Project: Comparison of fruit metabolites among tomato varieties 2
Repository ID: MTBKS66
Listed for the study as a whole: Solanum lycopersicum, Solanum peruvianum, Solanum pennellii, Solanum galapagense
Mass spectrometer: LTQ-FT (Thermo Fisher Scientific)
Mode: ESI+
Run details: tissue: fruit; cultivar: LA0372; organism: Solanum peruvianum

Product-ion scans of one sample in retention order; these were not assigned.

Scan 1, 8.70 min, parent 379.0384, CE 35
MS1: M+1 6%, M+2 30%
main peaks, above 20% of base peak: m/z 309.9947 311.0037

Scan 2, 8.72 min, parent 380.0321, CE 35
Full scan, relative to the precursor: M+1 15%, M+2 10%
main peaks, above 20% of base peak: m/z 311.9767

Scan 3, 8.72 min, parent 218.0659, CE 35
main peaks, above 20% of base peak: m/z 154.1474 156.1555 172.1797 200.1404
other peaks, below 20%: m/z 102.1081 158.1603 161.9724 174.1134 182.1456 183.1657 188.2101 190.1051 197.1463 201.2213 209.1811

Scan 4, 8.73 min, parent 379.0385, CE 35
main peaks, above 20% of base peak: m/z 309.9236 310.9162

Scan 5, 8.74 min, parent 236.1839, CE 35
main peaks, above 20% of base peak: m/z 86.0679 166.1711
other peaks, below 20%: m/z 151.0830

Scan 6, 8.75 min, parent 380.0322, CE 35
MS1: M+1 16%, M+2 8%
main peaks, above 20% of base peak: m/z 311.9697

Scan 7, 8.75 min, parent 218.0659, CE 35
main peaks, above 20% of base peak: m/z 154.0514 156.1827 158.1239 171.9906 182.0856 200.0814
other peaks, below 20%: m/z 118.0629 128.0825 140.1406 148.0601 173.2052 174.1013 186.0334 193.7934

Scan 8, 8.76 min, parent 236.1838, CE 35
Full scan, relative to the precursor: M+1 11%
main peaks, above 20% of base peak: m/z 87.1159 166.1529
other peaks, below 20%: m/z 151.0352

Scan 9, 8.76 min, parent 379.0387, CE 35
main peaks, above 20% of base peak: m/z 309.9946 311.0030

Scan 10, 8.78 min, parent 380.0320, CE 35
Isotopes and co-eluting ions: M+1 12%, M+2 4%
main peaks, above 20% of base peak: m/z 311.9535

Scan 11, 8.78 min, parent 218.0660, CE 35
main peaks, above 20% of base peak: m/z 154.0943 172.1012 200.1833
other peaks, below 20%: m/z 84.0509 128.0457 143.9852 158.1149 160.0581 162.1338 174.0969 182.2304 189.1647 190.1822 201.1723 203.0933

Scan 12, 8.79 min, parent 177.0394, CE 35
main peaks, above 20% of base peak: m/z 141.0208
other peaks, below 20%: m/z 129.0978 158.8823

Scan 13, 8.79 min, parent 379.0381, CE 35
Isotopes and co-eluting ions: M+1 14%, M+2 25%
main peaks, above 20% of base peak: m/z 309.9617 310.9529

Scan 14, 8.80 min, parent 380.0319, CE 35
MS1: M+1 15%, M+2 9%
main peaks, above 20% of base peak: m/z 311.9278

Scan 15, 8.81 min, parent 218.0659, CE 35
main peaks, above 20% of base peak: m/z 154.0315 156.0765 158.0834 172.1712 174.1509 190.0789 197.1455 200.1073
other peaks, below 20%: m/z 84.0028 128.0672 130.0797 134.1654 162.0098 177.0020 182.1906 187.9131 201.2308 201.9651 204.0143

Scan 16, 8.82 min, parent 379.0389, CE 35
main peaks, above 20% of base peak: m/z 310.0093 310.9999

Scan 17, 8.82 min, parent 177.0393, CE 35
main peaks, above 20% of base peak: m/z 141.0029
other peaks, below 20%: m/z 95.1190 129.1079

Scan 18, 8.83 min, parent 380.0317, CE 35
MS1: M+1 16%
main peaks, above 20% of base peak: m/z 311.9594

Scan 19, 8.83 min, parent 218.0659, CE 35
main peaks, above 20% of base peak: m/z 154.1238 156.0375 172.0973 190.2371 200.0570
other peaks, below 20%: m/z 84.0800 118.1516 120.0601 128.1698 157.9356 158.9208 164.1365 174.2262 176.9030 182.2031 188.0421 201.1443 209.0644

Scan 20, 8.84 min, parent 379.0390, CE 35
main peaks, above 20% of base peak: m/z 309.9893 310.9514

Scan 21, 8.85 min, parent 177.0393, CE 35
main peaks, above 20% of base peak: m/z 141.0623
other peaks, below 20%: m/z 95.0884 129.1421 158.9330

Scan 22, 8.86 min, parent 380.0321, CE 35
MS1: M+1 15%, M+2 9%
main peaks, above 20% of base peak: m/z 311.9210

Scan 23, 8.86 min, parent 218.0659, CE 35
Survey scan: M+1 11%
main peaks, above 20% of base peak: m/z 154.1430 172.2077 176.1740 200.1075
other peaks, below 20%: m/z 155.9048 158.0588 161.9667 174.1168 183.1213 194.9280 200.8858 208.9934

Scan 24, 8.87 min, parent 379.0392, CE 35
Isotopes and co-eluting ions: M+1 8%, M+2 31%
main peaks, above 20% of base peak: m/z 309.9908 310.9821

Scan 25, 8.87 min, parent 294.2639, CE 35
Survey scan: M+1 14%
main peaks, above 20% of base peak: m/z 249.0810

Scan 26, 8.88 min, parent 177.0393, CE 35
main peaks, above 20% of base peak: m/z 141.0412
other peaks, below 20%: m/z 95.0294 129.1435 158.8925

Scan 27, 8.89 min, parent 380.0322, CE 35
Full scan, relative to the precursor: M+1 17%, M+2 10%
main peaks, above 20% of base peak: m/z 311.9177

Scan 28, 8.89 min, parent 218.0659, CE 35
main peaks, above 20% of base peak: m/z 154.1550 172.1509 189.9528 200.0774
other peaks, below 20%: m/z 119.0801 127.0354 127.9937 134.1183 156.1551 158.1106 183.1895 201.1610

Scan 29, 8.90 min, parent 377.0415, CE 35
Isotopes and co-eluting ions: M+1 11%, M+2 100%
main peaks, above 20% of base peak: m/z 307.9640 308.9623

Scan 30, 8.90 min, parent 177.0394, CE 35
main peaks, above 20% of base peak: m/z 141.1373
other peaks, below 20%: m/z 95.0491 129.0819 158.8553

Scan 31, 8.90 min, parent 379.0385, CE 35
main peaks, above 20% of base peak: m/z 309.9990 310.9713

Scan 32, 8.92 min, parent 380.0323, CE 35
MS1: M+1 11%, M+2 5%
main peaks, above 20% of base peak: m/z 311.9304

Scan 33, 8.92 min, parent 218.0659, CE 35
main peaks, above 20% of base peak: m/z 172.1055 200.1352
other peaks, below 20%: m/z 131.9471 148.0303 156.0753 157.8908 174.1190 177.0021 182.1675 183.1412 190.1498 200.8804

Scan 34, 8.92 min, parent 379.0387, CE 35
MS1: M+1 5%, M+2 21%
main peaks, above 20% of base peak: m/z 309.9847 310.9769

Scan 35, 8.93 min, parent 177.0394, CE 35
main peaks, above 20% of base peak: m/z 141.1030
other peaks, below 20%: m/z 95.0579 129.0583 158.9944

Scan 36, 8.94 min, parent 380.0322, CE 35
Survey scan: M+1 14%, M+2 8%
main peaks, above 20% of base peak: m/z 311.9143

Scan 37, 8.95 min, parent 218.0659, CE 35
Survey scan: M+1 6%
main peaks, above 20% of base peak: m/z 154.1717 156.1182 158.1741 172.1680 200.0193 200.9855
other peaks, below 20%: m/z 128.1234 135.8809 145.9873 173.0718 174.1600 176.9667 182.1980 190.1068

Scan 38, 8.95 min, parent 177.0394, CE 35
main peaks, above 20% of base peak: m/z 141.0937
other peaks, below 20%: m/z 95.1290 129.1272 158.8918

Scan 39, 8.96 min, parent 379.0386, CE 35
main peaks, above 20% of base peak: m/z 309.9958 310.9701

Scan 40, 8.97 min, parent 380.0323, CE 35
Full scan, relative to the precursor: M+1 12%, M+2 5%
main peaks, above 20% of base peak: m/z 311.9766
